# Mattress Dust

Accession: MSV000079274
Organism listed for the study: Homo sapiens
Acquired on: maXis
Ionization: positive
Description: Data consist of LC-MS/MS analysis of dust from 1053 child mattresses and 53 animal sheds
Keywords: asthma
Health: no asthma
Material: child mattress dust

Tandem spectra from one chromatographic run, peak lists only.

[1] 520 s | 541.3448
strong (>30%): 541.3436
weak (<5%): 133.0878 144.0768 166.0885 177.1105 178.1167 188.0993 199.0956 199.1356 221.1375 283.2634 289.1613 331.1711 333.1882 377.2156 525.2861 538.3336 538.8394 539.3399

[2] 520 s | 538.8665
strong (>30%): 133.0861 144.0755 166.0898 177.1114 221.1364 289.1631 333.1881
medium (5-30%): 188.1027 265.1572 377.2140 525.2882

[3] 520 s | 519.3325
strong (>30%): 519.3306
medium (5-30%): 516.8281 517.3692
weak (<5%): 133.0856 144.0761 166.0892 177.1117 221.1392 289.1602 333.1848 377.2185 474.1800 476.1789 516.3251

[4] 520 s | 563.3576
strong (>30%): 563.3569
medium (5-30%): 333.1875 560.8472 561.3961

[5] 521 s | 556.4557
strong (>30%): 199.1326 283.2631
medium (5-30%): 200.1359 215.1295 284.2658 297.2786 556.4548
weak (<5%): 109.1008 201.1389 216.1319 298.2824 311.2938

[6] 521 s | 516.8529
strong (>30%): 102.0673 133.0857 144.0759 166.0897 177.1113 221.1377 233.0673 289.1605 333.1883 377.2129 481.2615
medium (5-30%): 188.1033 246.0934 334.1892 391.1836 435.2325 494.8140

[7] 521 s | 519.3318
strong (>30%): 519.3308
medium (5-30%): 517.3702
weak (<5%): 102.0690 133.0851 144.0767 166.0902 177.1114 221.1402 289.1612 333.1862 377.2144 415.1372 421.2377 433.1562 438.1632 451.1629 474.1759 516.3232 516.8204 517.3227

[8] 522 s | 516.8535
strong (>30%): 133.0862 144.0770 166.0882 177.1119 289.1573 333.1898 377.2169
medium (5-30%): 188.1037 218.0994 221.1400 233.0739 331.1700 375.1961 419.2217 421.2406 474.1834 479.2414

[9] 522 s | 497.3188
strong (>30%): 497.3177
weak (<5%): 133.0853 144.0775 166.0871 177.1132 221.1366 289.1646 333.1887 334.1881 375.1930 377.2162 419.2281 494.3138 494.8133 495.3134

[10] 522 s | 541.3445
strong (>30%): 541.3430
medium (5-30%): 133.0859 187.0965 283.2620 311.2929 312.2959
weak (<5%): 188.1001 289.1604 333.1826 377.2081 539.3329

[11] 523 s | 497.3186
strong (>30%): 497.3180
weak (<5%): 133.0847 144.0757 166.0891 177.1118 221.1385 240.1177 289.1606 309.2765 331.1704 333.1867 377.2156 399.2730 414.2829 421.2457 481.2649 494.3093 494.8094 495.3112

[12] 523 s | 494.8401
strong (>30%): 133.0857 144.0760 166.0892 177.1113 289.1606 333.1877 375.1993 377.2141 481.2683
medium (5-30%): 199.0929 233.0695 421.2407 472.2967

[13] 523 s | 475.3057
strong (>30%): 475.3051
medium (5-30%): 133.0853
weak (<5%): 102.0651 144.0738 166.0877 177.1109 188.1042 221.1369 289.1614 311.2947 312.2977 333.1877 377.2112 399.3062 419.2213 437.2343 443.3045 472.2986 472.7960 473.2957 473.3419

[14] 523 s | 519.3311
strong (>30%): 519.3309
medium (5-30%): 133.0862 177.1105 274.1243 415.1399 443.3356 451.1687 456.1718 474.1791 516.8223 517.3710
weak (<5%): 144.0748 333.1890 397.1277

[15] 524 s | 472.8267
strong (>30%): 133.0861 144.0749 166.0885 177.1128 233.0692 311.2932 333.1867 377.2129 378.2173
medium (5-30%): 189.0439 221.1379 251.0811 277.0909 289.1610 309.2778 385.2512 419.2261 421.2451 450.2840

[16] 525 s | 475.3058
strong (>30%): 475.3052
weak (<5%): 133.0861 144.0766 166.0895 177.1111 221.1397 277.0977 289.1617 311.2937 333.1863 375.2026 377.2146 393.2078 399.2870 429.2776 433.1894 437.2387 472.2973 472.7973 473.2983 473.3449

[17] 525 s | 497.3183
strong (>30%): 497.3173
medium (5-30%): 177.1121 333.1893 494.3116 494.8152
weak (<5%): 144.0745 419.2287

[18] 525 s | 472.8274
strong (>30%): 133.0852 144.0765 166.0890 177.1117 265.1726 289.1620 311.2934 331.1766 333.1876 375.2026 377.2134 437.2393
medium (5-30%): 199.0986 221.1345 419.2222 421.2400 450.2896

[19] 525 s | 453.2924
strong (>30%): 453.2930
medium (5-30%): 177.1120
weak (<5%): 133.0863 144.0768 178.1224 233.0710 277.0986 287.1494 289.1620 309.2804 333.1863 377.2121 415.1768 428.2709 437.2364 450.2852 450.7842 451.2871 451.7905

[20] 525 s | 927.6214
strong (>30%): 927.6223
weak (<5%): 133.0837 177.1136 923.6627 924.0245

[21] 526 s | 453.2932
strong (>30%): 453.2931
weak (<5%): 133.0854 144.0769 145.0166 177.1117 221.1390 233.0697 251.0840 277.0976 289.1607 309.2806 333.1865 375.1997 377.2095 413.2933 419.2230 428.7709 437.2316 450.2827 450.7874 451.2838

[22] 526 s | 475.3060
strong (>30%): 475.3060
medium (5-30%): 177.1126 189.0424 311.2935 312.2988 333.1862 377.2143 399.3086 433.1890 472.2991 472.8018 473.3441

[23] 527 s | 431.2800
strong (>30%): 431.2793
medium (5-30%): 177.1120 311.2930 312.2963 428.2769 428.7720 429.2710 429.3201
weak (<5%): 102.0668 133.0879 189.0404 233.0708 277.0954 289.1606 309.2802 333.1896 339.3207 377.2165

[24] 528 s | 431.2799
strong (>30%): 431.2797
medium (5-30%): 133.0863 177.1119 311.2939 312.2956 339.3280 428.2680 428.7716 429.2739 429.3181
weak (<5%): 233.0687 251.0821 277.0986 333.1883 419.2262

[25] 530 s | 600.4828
strong (>30%): 215.1282 311.2948
medium (5-30%): 216.1306 312.2970 600.4812
weak (<5%): 97.1009 125.0966 217.1349 312.3490 313.3017

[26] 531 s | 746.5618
strong (>30%): 133.0861 177.1117 746.5610
medium (5-30%): 117.0924 161.1160 175.0967 178.1157 183.2101 221.1385 227.2356 265.1643 271.2621 315.2880 385.1766 547.3341 729.5326 730.5357
weak (<5%): 111.1165 113.1334 127.1471 131.0704 134.0894 135.1000 141.1634 184.2135 219.1237 222.1422 272.2652 309.1909 316.2913 353.2162 383.1819 441.2770 548.3273 685.5104 731.5412

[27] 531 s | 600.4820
strong (>30%): 215.1268 311.2942
medium (5-30%): 216.1304 312.2979 600.4819
weak (<5%): 309.2750 313.2965

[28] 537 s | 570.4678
strong (>30%): 215.1285 311.2952
medium (5-30%): 133.0863 177.1119 216.1309 312.2974 570.4720
weak (<5%): 125.0958 183.2096 217.1326 221.1390 271.2634 283.1734 313.3002 315.2879 371.2280 553.4298 554.4354

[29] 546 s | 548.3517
strong (>30%): 548.3527
medium (5-30%): 545.4006
weak (<5%): 133.0833 144.0772 166.0878 177.1109 546.4121

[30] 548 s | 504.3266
strong (>30%): 504.3261
medium (5-30%): 311.2939
weak (<5%): 133.0842 144.0755 166.0907 177.1097 188.1007 287.1432 297.2100 312.2974 333.1883 341.2350 359.2460 377.2121 421.1899 501.3213 501.3757 501.8206 502.3305 502.3794 502.4486

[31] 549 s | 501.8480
strong (>30%): 133.0854 144.0745 177.1135 188.1010 311.2937 333.1864 359.2452 377.2141 421.1942
medium (5-30%): 166.0895 312.2925 415.1858 433.1989 439.2061 463.2517 481.2613

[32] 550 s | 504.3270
strong (>30%): 504.3258
medium (5-30%): 311.2937
weak (<5%): 133.0875 144.0779 166.0894 177.1120 289.1582 289.2087 315.2206 333.1891 359.2444 375.2025 377.2121 421.1921 433.1864 439.2007 501.3745 501.8145 502.3742 502.4507

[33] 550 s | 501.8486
strong (>30%): 144.0737 177.1134 311.2945 315.2228 333.1855 359.2479 421.1960 433.1923 439.2008
medium (5-30%): 415.1833

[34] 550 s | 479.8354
strong (>30%): 133.0865 144.0757 160.9744 162.9906 166.0893 177.1123 333.1902 377.2134 419.2224
medium (5-30%): 164.9836 180.9983 221.1356 375.2027 421.2428 427.3062 435.2295 457.2964

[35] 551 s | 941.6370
strong (>30%): 941.6385
medium (5-30%): 427.2104
weak (<5%): 133.0852

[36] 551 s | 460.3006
strong (>30%): 311.2926 460.3000
medium (5-30%): 133.0850 177.1123 253.1858 271.1940 312.2973 315.2169 339.3235 340.3282 341.2321 359.2485 421.1917 439.2035 457.2881 457.3530 457.7915 458.4152
weak (<5%): 326.3135

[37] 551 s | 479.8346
strong (>30%): 133.0839 144.0761 160.9747 162.9910 164.9862 166.0882 177.1101 333.1925 359.2086 377.2153

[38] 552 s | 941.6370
strong (>30%): 941.6370
weak (<5%): 133.0853 427.2072

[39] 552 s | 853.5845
strong (>30%): 853.5845

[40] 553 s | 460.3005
strong (>30%): 311.2938 460.2987
medium (5-30%): 177.1126 312.2965 339.3239 421.1896 457.2929
weak (<5%): 133.0862 144.0764 315.2177 325.3017 333.1848 340.3284 341.2376 359.2431 377.2149 415.1872 437.2367 439.2033 457.3503 458.2998 458.3491 458.4183
